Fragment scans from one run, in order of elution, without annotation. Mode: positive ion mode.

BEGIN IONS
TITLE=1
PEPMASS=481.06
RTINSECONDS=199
481.06 100
125.05 12
367.74 12
480.92 12
446.67 12
481.15 11
340.67 11
357.15 11
479.07 11
232.97 10
409.69 10
181.02 10
293.85 10
253.84 9
END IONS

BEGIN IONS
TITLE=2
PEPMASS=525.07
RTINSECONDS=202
525.07 100
237.88 39
398.66 33
324.25 31
232.00 29
326.04 29
404.81 27
423.16 27
377.81 26
395.78 26
99.07 25
356.36 25
370.83 25
293.01 22
END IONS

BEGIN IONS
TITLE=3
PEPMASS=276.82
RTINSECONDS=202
234.85 100
134.89 71
198.85 70
120.03 60
114.99 48
82.29 43
116.88 43
143.07 38
186.35 38
217.85 38
235.86 38
248.84 38
218.85 37
200.85 35
END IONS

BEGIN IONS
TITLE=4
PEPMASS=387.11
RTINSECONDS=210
205.04 100
178.04 72
272.86 49
318.79 45
290.30 42
262.83 38
277.94 38
269.48 36
226.82 36
264.34 36
265.25 36
320.25 33
166.62 33
240.96 33
END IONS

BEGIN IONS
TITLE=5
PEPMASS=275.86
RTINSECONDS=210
234.85 100
216.85 49
170.89 43
134.89 38
196.08 32
138.91 30
169.88 30
99.94 29
222.84 29
102.97 28
194.82 28
198.84 27
145.57 27
152.00 27
END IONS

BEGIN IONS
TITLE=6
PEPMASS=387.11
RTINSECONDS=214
205.04 100
178.05 90
335.81 46
357.39 42
339.74 40
312.19 40
275.04 39
206.05 36
287.81 36
329.74 36
194.83 35
326.77 34
387.06 34
239.98 33
END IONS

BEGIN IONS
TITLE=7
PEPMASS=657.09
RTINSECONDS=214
657.09 100
378.68 16
515.70 15
511.26 15
574.48 13
334.78 12
395.10 11
452.84 11
560.92 11
576.55 11
596.50 11
514.77 11
90.35 10
527.66 10
END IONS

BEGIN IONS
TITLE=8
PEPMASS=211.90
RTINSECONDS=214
133.93 100
120.95 52
124.92 52
164.40 44
160.91 43
106.93 41
140.90 41
163.89 39
178.85 39
153.87 37
134.89 36
135.39 36
145.89 36
191.84 36
END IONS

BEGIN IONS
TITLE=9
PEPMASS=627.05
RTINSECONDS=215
627.05 100
300.05 75
621.63 61
625.06 53
477.59 51
488.66 48
544.86 48
286.05 47
470.81 47
438.65 45
346.58 43
422.91 39
510.89 39
532.55 39
END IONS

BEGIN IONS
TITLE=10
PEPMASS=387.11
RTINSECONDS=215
205.04 100
316.26 17
291.26 16
206.05 16
274.79 15
174.76 15
120.23 15
234.85 14
368.76 14
71.59 14
290.78 14
302.76 14
343.69 14
271.02 13
END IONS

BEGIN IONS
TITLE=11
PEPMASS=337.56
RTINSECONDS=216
293.01 100
276.81 97
218.02 73
243.35 63
295.80 63
204.92 58
260.81 57
103.97 56
157.02 56
246.05 56
236.81 53
279.01 53
249.81 52
272.78 52
END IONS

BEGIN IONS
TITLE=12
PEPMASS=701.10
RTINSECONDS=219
701.10 100
554.51 25
467.71 24
363.73 23
487.12 23
566.60 23
593.48 21
489.61 20
178.04 20
512.70 20
452.61 19
552.67 19
701.23 19
567.56 18
END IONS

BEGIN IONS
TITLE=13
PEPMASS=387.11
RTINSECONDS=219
205.05 100
178.05 39
206.05 22
179.05 9
196.05 6
200.15 6
197.40 6
164.83 6
302.74 5
97.07 5
198.91 5
74.84 5
312.43 5
275.33 5
END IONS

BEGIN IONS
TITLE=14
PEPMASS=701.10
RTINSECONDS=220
701.09 100
527.23 50
699.08 47
309.01 41
550.59 41
338.96 36
653.48 36
329.09 35
464.12 35
528.51 32
571.60 31
506.68 29
485.63 28
519.57 26
END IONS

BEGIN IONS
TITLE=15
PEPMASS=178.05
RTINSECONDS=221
140.89 100
133.92 55
101.97 54
97.94 48
138.99 46
159.91 46
147.95 43
134.89 42
128.90 40
82.02 37
78.49 35
116.88 33
112.95 30
137.02 30
END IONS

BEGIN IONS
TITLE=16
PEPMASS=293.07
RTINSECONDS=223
230.01 100
239.01 48
262.81 47
212.00 45
216.81 42
197.54 41
201.86 41
194.00 39
212.03 38
69.70 35
124.52 35
239.87 35
206.55 34
204.89 33
END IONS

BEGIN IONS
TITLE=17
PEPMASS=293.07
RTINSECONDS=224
125.67 100
188.90 87
188.53 84
95.05 82
290.93 82
142.03 81
202.04 81
188.40 77
175.04 74
235.29 74
277.80 74
245.89 73
205.04 71
209.45 71
END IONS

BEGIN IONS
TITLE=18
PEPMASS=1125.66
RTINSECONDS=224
205.04 100
966.20 33
943.60 30
523.24 28
158.08 27
206.95 26
321.02 25
313.01 24
169.60 23
920.20 22
78.87 21
122.70 21
52.55 20
245.97 20
END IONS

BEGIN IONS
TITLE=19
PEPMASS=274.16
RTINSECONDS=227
234.85 100
216.85 35
116.89 33
203.84 31
154.86 29
86.89 29
260.81 29
173.01 28
235.86 28
266.83 27
162.87 27
212.34 27
183.35 25
256.16 25
END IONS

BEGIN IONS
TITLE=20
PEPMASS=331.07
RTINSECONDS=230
331.07 100
279.26 49
242.35 39
200.84 37
264.49 36
250.77 34
149.05 33
252.81 33
198.64 31
235.84 31
299.77 30
236.81 29
267.81 29
290.87 28
END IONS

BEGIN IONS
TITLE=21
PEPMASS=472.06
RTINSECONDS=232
472.05 100
188.02 37
166.02 27
152.50 20
363.72 20
434.37 20
401.68 20
134.95 19
316.78 18
413.03 18
144.02 18
468.40 16
205.04 16
336.74 16
END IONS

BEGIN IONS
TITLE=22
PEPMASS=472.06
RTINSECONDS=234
472.06 100
133.03 36
166.02 33
400.72 23
232.03 22
362.08 22
415.13 22
364.78 22
291.27 21
347.77 21
469.56 19
48.22 19
144.01 19
390.66 19
END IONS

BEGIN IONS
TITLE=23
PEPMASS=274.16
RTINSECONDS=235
234.85 100
198.85 76
165.50 52
193.89 44
199.88 42
111.04 41
216.85 41
163.42 40
236.85 38
270.83 38
176.37 37
199.85 37
256.16 35
252.85 35
END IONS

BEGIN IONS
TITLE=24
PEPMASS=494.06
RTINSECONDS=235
494.06 100
133.03 29
408.68 21
167.04 19
342.22 18
134.05 18
144.02 18
172.01 17
402.67 17
222.05 17
403.22 17
120.03 17
166.52 16
197.08 16
END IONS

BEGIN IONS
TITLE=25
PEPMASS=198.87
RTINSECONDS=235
122.90 100
140.90 88
156.90 70
176.91 68
138.90 43
157.90 30
65.23 29
158.90 29
75.68 28
120.91 27
116.88 26
141.90 26
129.05 26
50.62 25
END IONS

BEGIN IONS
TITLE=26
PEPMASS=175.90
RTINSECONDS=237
156.90 100
138.89 89
102.28 44
136.89 44
84.10 42
101.91 41
116.89 41
120.90 41
104.70 40
107.42 38
175.90 38
152.87 29
56.13 29
163.92 29
END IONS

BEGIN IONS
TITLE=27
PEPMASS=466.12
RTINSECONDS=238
319.11 100
209.04 64
227.05 60
292.78 41
146.73 40
342.69 39
350.73 34
304.06 32
305.52 32
332.74 32
356.09 32
93.79 30
160.95 28
226.07 28
END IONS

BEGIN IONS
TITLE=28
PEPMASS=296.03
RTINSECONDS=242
168.11 100
95.05 43
169.10 19
53.16 18
246.32 18
152.48 18
198.85 16
271.31 16
151.45 16
269.81 15
221.84 15
45.02 15
171.12 15
230.54 15
END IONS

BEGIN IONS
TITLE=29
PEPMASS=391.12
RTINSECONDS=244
389.09 100
148.96 82
276.78 67
202.93 59
288.50 52
250.73 49
271.04 49
303.71 49
332.17 46
320.75 45
260.82 44
267.18 44
263.80 43
281.03 39
END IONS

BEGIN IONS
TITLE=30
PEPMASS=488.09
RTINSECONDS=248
488.09 100
446.66 43
366.00 42
247.02 40
338.75 37
80.90 32
252.90 32
332.73 32
293.75 30
368.73 30
220.93 30
285.05 29
315.01 29
428.67 29
END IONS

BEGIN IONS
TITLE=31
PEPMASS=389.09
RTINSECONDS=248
389.09 100
373.78 34
198.83 23
190.90 22
332.75 22
261.85 22
270.98 20
290.77 18
308.77 18
224.98 17
307.04 17
296.02 16
123.03 16
275.79 16
END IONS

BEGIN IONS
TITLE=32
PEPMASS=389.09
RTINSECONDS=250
389.09 100
265.95 47
255.82 41
304.76 37
274.80 35
368.74 33
220.91 33
314.92 33
319.28 33
148.96 32
221.84 31
260.80 31
340.72 31
283.27 30
END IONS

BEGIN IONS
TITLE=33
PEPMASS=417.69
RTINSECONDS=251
355.64 100
359.63 41
372.65 40
357.64 38
370.67 34
291.77 31
293.76 31
270.34 23
357.72 23
214.83 22
372.77 22
374.64 22
133.02 21
223.84 21
END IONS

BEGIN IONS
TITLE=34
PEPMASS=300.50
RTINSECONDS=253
230.83 100
290.78 77
175.88 76
243.52 67
253.04 66
262.81 64
270.32 64
117.95 62
236.51 62
243.55 62
194.53 58
170.95 56
254.18 56
234.80 54
END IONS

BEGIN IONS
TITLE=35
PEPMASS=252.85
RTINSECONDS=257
234.84 100
191.87 57
216.84 51
162.89 36
135.97 35
166.60 30
230.84 30
176.89 29
225.34 29
53.76 29
246.01 28
111.98 26
136.00 26
232.84 26
END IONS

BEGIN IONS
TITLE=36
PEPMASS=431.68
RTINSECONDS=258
355.64 100
372.65 82
357.63 77
353.64 73
370.66 54
370.67 52
415.67 49
289.77 48
290.78 46
368.65 44
112.91 34
166.93 33
304.75 32
369.66 31
END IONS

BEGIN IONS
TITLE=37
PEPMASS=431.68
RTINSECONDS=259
370.65 100
372.65 90
355.63 88
368.65 45
291.77 41
353.63 40
356.64 36
357.64 34
289.77 22
358.64 21
371.66 18
226.29 18
290.87 17
331.86 16
END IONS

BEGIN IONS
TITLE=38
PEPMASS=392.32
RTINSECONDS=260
230.92 100
195.40 86
231.92 75
321.80 53
229.92 52
323.80 39
276.76 36
326.81 27
148.03 25
263.91 24
261.26 24
231.42 22
298.77 22
124.30 21
END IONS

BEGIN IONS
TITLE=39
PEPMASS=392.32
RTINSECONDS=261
230.92 100
229.92 88
231.92 66
195.40 47
231.42 43
148.96 37
194.40 31
320.76 26
323.81 24
214.82 23
367.72 23
346.26 22
364.73 21
195.91 20
END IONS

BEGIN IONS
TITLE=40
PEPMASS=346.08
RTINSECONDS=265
230.04 100
286.08 37
346.07 23
139.01 22
262.85 20
244.04 19
80.06 18
313.42 18
256.25 18
134.99 17
234.52 17
308.77 17
323.80 17
243.53 17
END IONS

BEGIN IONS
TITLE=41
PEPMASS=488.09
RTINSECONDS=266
488.09 100
470.08 34
485.89 20
421.30 19
332.69 19
333.69 18
450.80 15
426.52 13
402.66 13
180.89 13
479.51 13
163.01 13
292.78 13
392.72 12
END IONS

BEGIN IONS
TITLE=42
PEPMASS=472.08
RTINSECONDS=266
140.99 100
328.32 48
415.07 46
413.11 45
428.17 44
186.03 41
259.02 41
321.99 38
363.80 38
354.25 36
472.07 36
129.00 36
225.04 36
341.35 35
END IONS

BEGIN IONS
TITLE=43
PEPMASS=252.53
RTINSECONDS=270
234.85 100
216.85 65
158.86 50
175.51 49
222.84 49
117.06 44
210.05 44
136.50 43
173.06 43
230.79 43
235.85 43
73.14 42
164.86 42
186.84 42
END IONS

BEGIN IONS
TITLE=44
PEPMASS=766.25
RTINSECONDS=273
184.00 100
574.81 21
145.49 21
766.24 20
558.02 18
617.56 18
690.66 18
615.10 17
551.83 16
78.01 16
429.66 16
489.21 15
88.87 15
621.52 15
END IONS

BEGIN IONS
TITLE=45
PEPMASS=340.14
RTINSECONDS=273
260.80 100
130.84 60
151.06 56
299.78 56
296.79 53
124.98 52
163.04 52
222.79 52
222.84 52
194.83 47
275.51 46
251.81 44
156.00 42
300.89 42
END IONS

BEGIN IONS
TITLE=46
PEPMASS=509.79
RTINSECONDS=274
510.06 100
144.01 95
507.09 83
136.06 53
475.08 50
318.78 49
451.34 48
359.71 46
349.05 44
420.10 43
439.91 43
411.70 42
493.63 42
421.83 41
END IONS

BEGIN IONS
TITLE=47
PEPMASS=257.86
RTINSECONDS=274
234.84 100
216.85 47
218.85 39
245.32 37
140.86 35
170.30 34
230.83 34
68.71 32
155.86 32
94.84 31
252.84 31
154.99 30
213.90 30
217.83 30
END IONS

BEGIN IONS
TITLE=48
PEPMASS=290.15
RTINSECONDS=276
228.13 100
230.84 56
175.88 50
146.01 42
139.09 40
146.06 40
242.14 40
139.06 38
226.33 37
222.55 36
166.96 35
190.86 35
239.84 35
272.15 35
END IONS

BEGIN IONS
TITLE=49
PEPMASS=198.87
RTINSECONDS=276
138.90 100
156.90 66
174.90 58
158.90 36
168.90 35
134.22 28
106.95 27
101.34 26
176.90 26
112.94 25
102.01 24
140.90 24
174.93 22
75.61 22
END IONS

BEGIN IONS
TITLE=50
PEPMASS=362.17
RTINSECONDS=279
300.16 100
256.16 50
362.18 42
300.75 34
231.84 33
289.51 33
314.76 33
242.01 29
132.04 29
302.18 29
316.83 29
300.19 28
227.08 27
235.95 26
END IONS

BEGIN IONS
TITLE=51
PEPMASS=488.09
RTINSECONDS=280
488.09 100
470.08 12
357.72 11
428.67 11
184.96 11
383.67 11
406.95 10
204.67 9
430.77 9
102.01 9
171.07 9
196.93 9
344.75 9
430.67 9
END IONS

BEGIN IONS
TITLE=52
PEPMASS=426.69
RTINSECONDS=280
395.66 100
393.66 50
314.78 45
342.79 29
397.66 26
312.78 26
316.78 25
344.81 25
392.66 23
264.93 22
299.78 21
346.81 21
293.27 21
302.79 20
END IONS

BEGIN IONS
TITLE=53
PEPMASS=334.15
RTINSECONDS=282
272.14 100
228.14 29
132.05 24
294.79 21
334.15 15
229.14 14
70.61 13
272.77 12
216.86 11
108.07 11
258.78 11
273.15 11
294.84 11
316.16 11
END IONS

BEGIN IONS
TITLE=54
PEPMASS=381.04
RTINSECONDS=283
196.12 100
197.12 26
189.31 20
313.27 19
314.74 19
103.52 18
364.65 18
295.49 18
195.93 18
243.80 17
313.77 17
95.04 15
196.46 15
54.77 15
END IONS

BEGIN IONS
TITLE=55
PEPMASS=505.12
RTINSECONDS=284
505.12 100
262.51 10
131.03 9
322.78 9
454.59 8
468.07 8
261.97 8
304.56 8
281.01 8
494.89 8
321.04 8
389.68 8
208.48 8
345.01 7
END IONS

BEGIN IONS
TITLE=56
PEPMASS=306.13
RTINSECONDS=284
214.12 100
269.80 61
132.05 59
205.85 52
260.82 43
232.84 42
63.35 39
244.04 37
262.32 37
292.80 37
130.95 31
210.88 30
198.10 28
88.79 28
END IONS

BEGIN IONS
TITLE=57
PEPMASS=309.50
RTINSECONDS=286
230.79 100
279.81 62
252.17 60
270.30 59
276.79 59
306.98 58
290.76 57
288.00 54
260.80 53
294.20 50
230.52 49
161.95 48
165.07 48
205.01 48
END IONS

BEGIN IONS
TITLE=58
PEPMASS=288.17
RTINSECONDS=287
288.17 100
139.53 61
176.55 57
58.18 55
173.52 52
148.96 51
180.53 51
169.53 49
199.85 49
170.04 47
284.08 46
188.98 45
183.04 45
196.83 44
END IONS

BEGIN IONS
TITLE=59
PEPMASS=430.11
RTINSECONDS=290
337.11 100
135.06 57
328.48 51
338.17 50
296.12 49
209.05 45
145.04 44
185.05 44
297.83 44
312.00 44
280.99 43
319.08 43
184.09 41
338.11 41
END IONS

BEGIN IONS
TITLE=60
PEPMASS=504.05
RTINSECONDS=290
504.05 100
504.10 14
308.96 11
363.95 11
170.03 10
302.95 10
418.38 10
95.06 9
382.39 9
396.05 9
426.49 9
334.84 9
142.88 8
377.51 8
END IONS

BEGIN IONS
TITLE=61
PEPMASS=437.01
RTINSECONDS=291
437.01 100
138.47 45
254.76 40
298.50 39
200.90 35
305.11 35
223.05 34
264.71 34
283.23 34
316.28 34
147.07 34
369.72 34
185.47 31
329.77 31
END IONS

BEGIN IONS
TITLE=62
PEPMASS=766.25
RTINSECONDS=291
184.00 100
766.25 31
156.89 22
535.80 20
127.10 18
101.47 18
131.03 17
48.96 16
124.95 16
617.45 16
457.17 15
562.54 15
91.46 15
296.08 15
END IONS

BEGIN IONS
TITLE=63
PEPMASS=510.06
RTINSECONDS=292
510.07 100
238.98 42
123.96 38
403.62 38
118.14 38
506.10 38
393.73 37
322.77 36
351.99 36
236.97 33
309.93 32
207.86 31
373.77 29
428.27 29
END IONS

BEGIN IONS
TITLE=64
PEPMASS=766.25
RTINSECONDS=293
183.99 100
185.00 26
458.64 19
621.38 18
169.62 17
159.04 16
590.51 16
374.85 16
689.85 16
335.10 15
611.83 15
207.91 15
600.99 15
87.50 14
END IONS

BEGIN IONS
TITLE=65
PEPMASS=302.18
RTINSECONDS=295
302.18 100
251.81 37
248.84 35
240.80 33
260.80 32
134.88 31
215.04 30
203.51 30
112.94 29
258.17 28
184.89 27
195.82 27
88.99 26
182.99 26
END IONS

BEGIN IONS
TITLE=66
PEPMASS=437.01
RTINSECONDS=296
437.00 100
324.15 33
113.94 26
259.03 25
302.99 25
329.81 25
297.96 24
342.84 24
249.01 23
204.95 22
328.22 22
350.73 22
104.01 21
128.90 21
END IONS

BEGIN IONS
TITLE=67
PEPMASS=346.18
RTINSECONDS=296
284.17 100
100.05 29
102.05 27
167.37 27
183.00 26
279.00 25
163.03 24
216.81 24
299.19 23
346.25 23
103.05 23
346.18 23
251.84 21
263.00 21
END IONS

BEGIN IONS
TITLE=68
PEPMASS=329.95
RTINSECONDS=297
330.19 100
182.89 63
252.52 44
111.58 43
276.79 41
150.91 40
254.03 40
278.81 40
291.28 40
180.89 39
167.48 38
162.01 37
210.57 37
237.00 36
END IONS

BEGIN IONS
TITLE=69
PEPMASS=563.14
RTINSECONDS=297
563.14 100
414.64 33
331.88 33
375.75 32
490.11 31
383.34 29
534.32 27
393.00 26
442.35 26
220.86 25
393.97 24
405.83 24
438.68 24
460.78 24
END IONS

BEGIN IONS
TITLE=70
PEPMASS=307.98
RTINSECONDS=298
219.00 100
237.00 52
200.07 50
138.07 47
272.82 45
252.80 42
213.85 41
156.86 40
183.00 40
201.00 38
96.96 35
176.94 35
253.00 35
206.81 34
END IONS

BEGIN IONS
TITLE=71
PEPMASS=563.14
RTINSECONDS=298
563.13 100
563.22 35
256.61 21
378.67 21
113.03 20
398.69 20
418.82 20
504.04 19
242.93 19
429.14 18
189.01 18
339.71 17
400.74 17
130.94 17
END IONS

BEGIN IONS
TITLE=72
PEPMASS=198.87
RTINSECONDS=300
140.90 100
174.90 98
138.89 97
156.90 76
120.90 73
157.89 61
129.74 45
130.96 45
49.95 40
158.91 40
175.90 38
109.53 36
158.89 35
187.67 35
END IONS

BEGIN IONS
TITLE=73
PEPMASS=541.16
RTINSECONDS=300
184.00 100
339.34 56
46.24 38
409.24 38
339.83 36
249.00 33
348.34 33
143.99 32
431.70 31
432.38 31
77.30 30
395.33 30
424.64 29
370.75 29
END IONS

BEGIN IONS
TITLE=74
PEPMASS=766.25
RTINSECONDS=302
183.99 100
675.44 14
101.69 14
579.99 14
618.47 13
672.92 13
441.97 13
474.79 12
578.31 12
135.79 12
207.91 12
764.30 11
100.07 10
184.99 10
END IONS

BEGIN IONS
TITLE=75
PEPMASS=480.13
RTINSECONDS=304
337.11 100
318.17 85
227.08 65
316.78 65
262.97 59
365.22 58
420.84 51
377.74 50
292.77 45
213.33 43
301.16 43
309.12 43
296.13 42
136.92 41
END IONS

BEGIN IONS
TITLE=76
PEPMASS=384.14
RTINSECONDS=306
384.15 100
237.01 40
121.02 36
291.75 34
212.91 33
288.76 32
176.95 31
277.96 31
253.02 30
245.01 29
337.04 29
116.02 28
254.79 27
164.02 27
END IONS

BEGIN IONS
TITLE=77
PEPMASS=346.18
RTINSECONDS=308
284.17 100
346.18 43
285.18 31
132.82 26
118.04 24
201.00 24
58.93 24
205.39 23
241.16 23
237.01 21
125.01 19
329.19 19
176.50 19
192.80 18
END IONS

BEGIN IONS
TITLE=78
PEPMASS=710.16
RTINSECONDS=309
437.01 100
438.01 38
509.21 21
84.93 18
436.96 17
310.05 16
325.15 16
377.26 16
296.13 15
490.57 15
389.23 15
469.78 15
654.23 15
177.02 14
END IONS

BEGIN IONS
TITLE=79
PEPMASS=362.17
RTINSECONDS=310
300.16 100
256.15 54
132.04 44
362.17 34
257.16 28
301.17 20
118.73 17
310.78 17
112.45 16
114.04 16
212.15 16
96.97 16
206.96 14
289.28 14
END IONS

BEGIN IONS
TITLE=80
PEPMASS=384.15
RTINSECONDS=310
384.15 100
234.29 41
231.84 39
190.08 33
384.19 31
169.02 31
346.76 31
260.83 29
273.42 29
269.04 28
273.73 27
136.06 27
209.00 25
239.93 25
END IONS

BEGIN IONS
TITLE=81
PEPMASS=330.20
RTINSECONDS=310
330.20 100
102.05 26
217.29 25
135.00 25
148.97 25
287.19 24
312.23 24
106.04 24
119.03 23
79.57 22
162.00 22
101.61 22
154.86 20
308.06 19
END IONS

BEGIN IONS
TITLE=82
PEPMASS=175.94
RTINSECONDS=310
139.89 100
134.89 77
120.90 63
108.83 57
133.90 57
61.90 56
83.45 54
112.92 53
116.88 52
157.90 47
114.91 46
156.90 44
106.95 42
117.42 41
END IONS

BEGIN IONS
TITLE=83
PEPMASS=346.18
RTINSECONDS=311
284.17 100
241.13 47
285.17 33
346.19 31
170.00 22
101.58 21
184.10 20
102.05 20
130.03 20
135.25 20
192.87 19
60.97 19
240.17 19
240.13 18
END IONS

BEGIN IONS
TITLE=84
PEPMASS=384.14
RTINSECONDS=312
384.14 100
244.32 25
272.96 25
358.88 23
97.98 23
136.01 22
194.04 22
199.07 21
309.13 21
183.00 20
328.77 20
299.73 20
284.13 18
154.81 18
END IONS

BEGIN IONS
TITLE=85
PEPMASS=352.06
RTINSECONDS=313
136.02 100
122.99 40
164.98 28
146.98 27
137.02 20
123.02 18
258.41 18
119.00 17
260.82 17
291.27 16
230.84 16
246.78 15
151.92 15
222.80 15
END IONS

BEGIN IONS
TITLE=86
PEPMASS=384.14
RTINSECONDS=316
384.15 100
203.01 9
155.01 7
197.97 7
260.42 7
194.40 7
275.75 7
262.75 7
380.86 7
326.11 7
251.98 6
256.75 6
354.76 6
295.30 6
END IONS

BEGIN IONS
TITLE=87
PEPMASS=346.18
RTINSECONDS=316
284.17 100
346.18 43
251.85 35
148.04 34
136.99 33
54.71 30
303.09 29
203.85 28
266.18 28
78.23 26
285.17 26
294.25 26
318.28 26
244.02 25
END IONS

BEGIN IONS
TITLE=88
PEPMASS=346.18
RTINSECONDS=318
284.17 100
102.05 14
149.07 14
285.18 13
240.17 13
288.10 13
176.65 13
194.83 12
346.24 12
273.05 12
123.03 11
298.77 11
344.19 11
192.98 10
END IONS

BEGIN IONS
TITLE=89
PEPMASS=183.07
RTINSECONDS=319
97.93 100
106.92 50
88.91 48
133.92 45
158.90 45
124.92 41
156.90 41
174.90 41
138.90 41
129.38 39
72.68 36
116.88 33
143.42 33
152.89 31
END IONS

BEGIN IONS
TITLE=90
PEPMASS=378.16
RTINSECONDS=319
242.14 100
330.17 62
229.66 48
246.80 46
241.87 45
378.20 45
104.03 40
285.24 39
344.18 39
242.19 38
318.79 38
231.84 37
321.25 36
129.00 35
END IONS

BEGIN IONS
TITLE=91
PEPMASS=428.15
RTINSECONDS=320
428.15 100
345.67 30
352.75 27
210.10 26
322.99 25
252.80 24
260.84 24
331.71 23
248.32 23
177.08 22
352.85 21
386.64 21
266.80 20
290.77 20
END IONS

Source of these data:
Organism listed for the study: Bryozoans and Tunicates
Mass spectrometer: maXis
Study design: Benthic interaction samples (mostly bryozoans and tunicates) were collected from ARMS plates in Moorea.
Preparation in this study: Extracted with ethyl acetate and methanol; UPLC-MS/MS on a Bruker maXis qTOF.
Method: UPLC-MS/MS qTOF maXis
Setting: ARMS plates, Moorea, Pacific Ocean
Extract: ethyl acetate and methanol
Study: Moorea Interactions 2014 UPLC-MS/MS qTOF Maxis
